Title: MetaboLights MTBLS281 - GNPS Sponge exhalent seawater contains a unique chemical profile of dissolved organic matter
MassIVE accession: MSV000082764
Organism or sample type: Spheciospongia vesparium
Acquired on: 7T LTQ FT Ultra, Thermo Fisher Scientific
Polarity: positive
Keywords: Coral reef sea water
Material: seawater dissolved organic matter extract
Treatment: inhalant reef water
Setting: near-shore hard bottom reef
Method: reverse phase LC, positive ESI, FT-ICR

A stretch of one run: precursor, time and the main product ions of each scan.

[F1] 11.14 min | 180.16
- Very strong [> 60 %]: 161.900
- Medium [5–25 %]: 133.961, 138.135, 152.030, 163.077
- Weak [≤ 5 %]: 124.022

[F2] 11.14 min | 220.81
- Very strong [> 60 %]: 202.009, 203.040
- Medium [5–25 %]: 174.147, 175.000, 176.107, 177.090, 178.093, 179.020, 192.191, 193.063

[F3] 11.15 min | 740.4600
- Very strong [> 60 %]: 723.145
- Strong [25–60 %]: 722.125
- Medium [5–25 %]: 679.246, 696.203, 697.273, 704.034, 705.112
- Weak [≤ 5 %]: 309.160

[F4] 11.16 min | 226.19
- Very strong [> 60 %]: 184.104
- Strong [25–60 %]: 166.134, 208.018, 209.114
- Medium [5–25 %]: 85.886, 167.072, 198.056
- Weak [≤ 5 %]: 180.058

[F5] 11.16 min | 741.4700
- Very strong [> 60 %]: 723.181, 724.175
- Medium [5–25 %]: 679.325, 705.118, 705.887
- Weak [≤ 5 %]: 687.417

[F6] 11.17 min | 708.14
- Very strong [> 60 %]: 690.182
- Strong [25–60 %]: 689.289
- Medium [5–25 %]: 645.892, 647.204, 663.221, 664.180, 671.294, 672.234, 690.972, 693.596

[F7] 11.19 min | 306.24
- Very strong [> 60 %]: 166.047
- Medium [5–25 %]: 288.095
- Weak [≤ 5 %]: 289.025

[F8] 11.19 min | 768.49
- Very strong [> 60 %]: 723.259, 750.262
- Medium [5–25 %]: 706.180, 708.147, 724.287, 725.212, 732.367, 737.609, 749.649, 751.042

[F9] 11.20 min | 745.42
- Very strong [> 60 %]: 727.168
- Strong [25–60 %]: 709.084
- Medium [5–25 %]: 647.031, 683.525, 701.234, 705.380, 717.230, 718.060, 728.080, 735.821

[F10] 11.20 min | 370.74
- Very strong [> 60 %]: 362.210
- Strong [25–60 %]: 352.041, 353.060
- Medium [5–25 %]: 326.173, 335.142
- Weak [≤ 5 %]: 327.070, 334.168, 343.102

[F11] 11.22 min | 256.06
- Very strong [> 60 %]: 209.067, 210.020, 211.984
- Strong [25–60 %]: 175.050
- Medium [5–25 %]: 174.113, 225.851, 237.062, 238.041

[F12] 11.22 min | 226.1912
- Very strong [> 60 %]: 209.022
- Strong [25–60 %]: 167.105, 185.150, 210.162
- Medium [5–25 %]: 166.059, 168.128, 181.027, 184.122, 191.014, 199.083

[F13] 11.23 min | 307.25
- Very strong [> 60 %]: 166.106
- Strong [25–60 %]: 289.116
- Medium [5–25 %]: 167.110, 290.145
- Weak [≤ 5 %]: 261.089, 263.069

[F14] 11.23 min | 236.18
- Very strong [> 60 %]: 166.020, 168.004, 208.114, 217.982
- Strong [25–60 %]: 166.991, 219.134
- Medium [5–25 %]: 111.939, 179.943, 191.091, 194.208

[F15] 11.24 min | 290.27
- Very strong [> 60 %]: 272.079
- Medium [5–25 %]: 96.962, 234.084, 243.966, 245.213, 246.154, 248.130, 255.145, 262.165, 273.119

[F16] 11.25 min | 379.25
- Very strong [> 60 %]: 361.088
- Strong [25–60 %]: 362.124
- Medium [5–25 %]: 319.847, 333.119, 335.081, 343.237, 360.325
- Weak [≤ 5 %]: 315.084, 318.916, 334.188

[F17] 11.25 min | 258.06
- Very strong [> 60 %]: 210.939, 212.013, 214.123
- Strong [25–60 %]: 175.004, 239.047, 240.091
- Medium [5–25 %]: 173.983, 213.159, 230.119, 241.130

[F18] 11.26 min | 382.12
- Very strong [> 60 %]: 364.146
- Medium [5–25 %]: 336.150, 337.003, 338.132, 346.306, 347.136, 363.286, 365.132, 373.219
- Weak [≤ 5 %]: 318.984

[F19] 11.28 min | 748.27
- Very strong [> 60 %]: 730.161
- Medium [5–25 %]: 690.206, 694.255, 703.294, 704.095, 711.399, 711.947, 716.302, 729.544, 731.435

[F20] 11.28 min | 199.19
- Very strong [> 60 %]: 180.991
- Strong [25–60 %]: 157.974
- Medium [5–25 %]: 82.935, 98.046, 98.991, 139.151, 153.138, 156.978, 163.076, 171.101

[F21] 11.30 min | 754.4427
- Very strong [> 60 %]: 736.140, 737.152
- Medium [5–25 %]: 631.302, 649.133, 710.168, 718.356, 719.171, 725.254, 738.062, 745.733

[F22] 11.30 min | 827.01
- Very strong [> 60 %]: 808.250, 809.102
- Strong [25–60 %]: 782.270
- Medium [5–25 %]: 700.162, 710.191, 782.885, 783.457, 791.041, 794.075, 810.108

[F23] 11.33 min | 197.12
- Very strong [> 60 %]: 179.062
- Strong [25–60 %]: 135.057
- Medium [5–25 %]: 160.991

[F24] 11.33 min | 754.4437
- Very strong [> 60 %]: 737.203
- Strong [25–60 %]: 738.212
- Medium [5–25 %]: 367.273, 694.340, 711.271, 719.160, 720.353, 724.158, 732.447, 746.113

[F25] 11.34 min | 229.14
- Very strong [> 60 %]: 211.012
- Medium [5–25 %]: 129.001, 146.941, 183.042, 185.063, 186.987, 187.797, 192.983, 201.159, 212.075

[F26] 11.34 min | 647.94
- Very strong [> 60 %]: 629.198, 630.212
- Strong [25–60 %]: 603.284
- Medium [5–25 %]: 585.209, 594.130, 611.123, 612.029, 614.990, 638.482, 639.286

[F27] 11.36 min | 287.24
- Very strong [> 60 %]: 128.005, 269.036
- Medium [5–25 %]: 241.087, 241.929, 243.203, 244.084, 244.993, 251.162, 259.159, 270.073

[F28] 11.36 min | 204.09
- Very strong [> 60 %]: 186.034
- Strong [25–60 %]: 125.956
- Medium [5–25 %]: 137.999, 158.031, 161.976, 167.941, 176.116, 187.010
- Weak [≤ 5 %]: 144.084

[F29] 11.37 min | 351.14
- Very strong [> 60 %]: 292.843
- Strong [25–60 %]: 333.061
- Medium [5–25 %]: 291.009, 291.848, 315.058, 332.223, 334.129
- Weak [≤ 5 %]: 305.243, 306.106, 307.154

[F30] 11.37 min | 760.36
- Very strong [> 60 %]: 742.150
- Strong [25–60 %]: 716.318
- Medium [5–25 %]: 698.283, 701.628, 724.279, 725.011, 730.037, 738.257, 743.000, 743.641

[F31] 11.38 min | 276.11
- Very strong [> 60 %]: 258.085
- Medium [5–25 %]: 216.010, 220.233, 230.164, 231.174, 232.053, 234.126, 247.992, 259.065

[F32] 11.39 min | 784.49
- Very strong [> 60 %]: 767.236
- Strong [25–60 %]: 766.206
- Medium [5–25 %]: 747.990
- Weak [≤ 5 %]: 722.435, 754.204

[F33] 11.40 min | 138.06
- Very strong [> 60 %]: 96.035
- Strong [25–60 %]: 96.856, 109.908, 119.885
- Medium [5–25 %]: 121.073
- Weak [≤ 5 %]: 95.024

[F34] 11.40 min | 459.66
- Very strong [> 60 %]: 441.130, 442.034
- Medium [5–25 %]: 398.730, 413.139, 414.196, 415.171, 424.021, 431.231, 443.019, 450.456

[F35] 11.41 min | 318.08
- Very strong [> 60 %]: 166.978
- Strong [25–60 %]: 151.904
- Medium [5–25 %]: 178.983, 256.138, 300.074
- Weak [≤ 5 %]: 274.167, 299.173, 301.099

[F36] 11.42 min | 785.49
- Very strong [> 60 %]: 768.281
- Strong [25–60 %]: 767.163
- Medium [5–25 %]: 309.023, 666.383, 688.667, 741.255, 749.234
- Weak [≤ 5 %]: 657.344, 725.416, 757.300

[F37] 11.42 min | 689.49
- Very strong [> 60 %]: 671.257, 672.204
- Strong [25–60 %]: 645.145
- Medium [5–25 %]: 627.170, 635.269, 653.109, 657.026, 659.302, 670.679, 679.554

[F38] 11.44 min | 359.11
- Very strong [> 60 %]: 341.089
- Strong [25–60 %]: 340.134
- Medium [5–25 %]: 256.142, 294.176, 295.356, 313.141, 314.172, 315.207, 323.119, 342.057

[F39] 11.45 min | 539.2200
- Very strong [> 60 %]: 521.180
- Strong [25–60 %]: 520.329, 522.086
- Medium [5–25 %]: 406.303, 494.263, 495.136, 502.489, 503.264, 529.619, 530.381

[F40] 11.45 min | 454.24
- Very strong [> 60 %]: 436.181
- Medium [5–25 %]: 224.127, 410.299, 418.300, 435.254, 437.124
- Weak [≤ 5 %]: 408.239, 419.100, 426.305

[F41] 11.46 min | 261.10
- Very strong [> 60 %]: 218.983
- Strong [25–60 %]: 229.105, 243.083
- Medium [5–25 %]: 215.115, 217.064, 233.063, 242.114, 244.030
- Weak [≤ 5 %]: 201.060, 218.120

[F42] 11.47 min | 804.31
- Very strong [> 60 %]: 786.006
- Strong [25–60 %]: 786.598
- Medium [5–25 %]: 742.245, 760.285, 768.280, 773.354, 774.361, 785.402, 787.471, 794.714

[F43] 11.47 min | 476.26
- Very strong [> 60 %]: 458.211
- Strong [25–60 %]: 336.200, 432.216, 459.113
- Medium [5–25 %]: 292.211, 430.153, 431.297, 433.203, 440.968, 457.350

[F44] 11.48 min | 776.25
- Very strong [> 60 %]: 758.266
- Strong [25–60 %]: 757.349
- Medium [5–25 %]: 696.085, 713.964, 732.161, 740.269, 741.015, 746.327, 766.496, 767.428

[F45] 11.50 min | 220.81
- Very strong [> 60 %]: 202.007, 203.054
- Medium [5–25 %]: 161.019, 174.998, 176.108, 176.990, 178.047, 179.130, 192.130, 192.980

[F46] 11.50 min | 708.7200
- Very strong [> 60 %]: 690.282
- Strong [25–60 %]: 691.179
- Medium [5–25 %]: 646.136, 647.334, 663.209, 664.097, 665.283, 671.895, 673.017, 675.964

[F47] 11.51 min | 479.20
- Very strong [> 60 %]: 460.158, 461.128
- Strong [25–60 %]: 443.168
- Medium [5–25 %]: 417.091, 418.200, 433.154, 434.306, 435.204, 442.295, 462.289

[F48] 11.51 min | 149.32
- Very strong [> 60 %]: 107.043, 121.070, 131.062
- Strong [25–60 %]: 104.964, 108.023, 132.085
- Medium [5–25 %]: 81.032, 105.887, 111.098, 121.966

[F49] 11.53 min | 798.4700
- Very strong [> 60 %]: 780.167, 781.176
- Medium [5–25 %]: 678.503, 693.029, 736.275, 750.332, 754.337, 762.185, 763.052, 785.964

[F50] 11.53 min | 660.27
- Very strong [> 60 %]: 642.171
- Medium [5–25 %]: 580.177, 598.239, 615.243, 616.144, 623.478, 624.333, 641.250, 643.128, 651.396

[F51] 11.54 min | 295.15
- Very strong [> 60 %]: 277.032
- Medium [5–25 %]: 249.071, 251.190, 253.139, 259.035, 267.066, 276.229, 278.199
- Weak [≤ 5 %]: 250.103, 263.097

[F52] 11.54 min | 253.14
- Very strong [> 60 %]: 235.072
- Medium [5–25 %]: 207.151, 217.073, 223.048, 225.082, 234.136, 235.998
- Weak [≤ 5 %]: 191.063, 197.097, 211.139

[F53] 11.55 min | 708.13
- Very strong [> 60 %]: 690.243
- Strong [25–60 %]: 673.027, 689.311
- Medium [5–25 %]: 628.133, 645.273, 663.254, 664.196, 671.318, 672.138, 691.151

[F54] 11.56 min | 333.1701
- Very strong [> 60 %]: 315.096
- Medium [5–25 %]: 287.058, 289.260, 297.014, 316.127
- Weak [≤ 5 %]: 288.130

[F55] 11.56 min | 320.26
- Very strong [> 60 %]: 276.239, 302.096
- Medium [5–25 %]: 166.208, 274.063, 284.155, 292.224, 303.085
- Weak [≤ 5 %]: 161.123, 275.082

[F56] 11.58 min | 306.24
- Very strong [> 60 %]: 180.089
- Strong [25–60 %]: 288.077
- Medium [5–25 %]: 260.979, 289.039
- Weak [≤ 5 %]: 166.048, 260.126

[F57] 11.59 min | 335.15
- Very strong [> 60 %]: 317.044
- Medium [5–25 %]: 271.319, 289.085, 291.196, 299.069, 316.247, 318.108
- Weak [≤ 5 %]: 273.171, 275.211, 293.027

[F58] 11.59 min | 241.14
- Very strong [> 60 %]: 222.965
- Medium [5–25 %]: 181.173, 195.015, 196.081, 197.137, 198.899, 205.177, 209.050, 213.137, 223.990

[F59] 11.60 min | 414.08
- Very strong [> 60 %]: 396.159
- Medium [5–25 %]: 145.909, 193.001, 268.009, 368.316, 370.162, 378.245, 379.018, 395.200, 397.027

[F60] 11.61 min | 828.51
- Very strong [> 60 %]: 810.348, 811.240
- Strong [25–60 %]: 792.161
- Medium [5–25 %]: 421.262, 748.175, 766.073, 774.165, 784.223, 806.760, 809.619
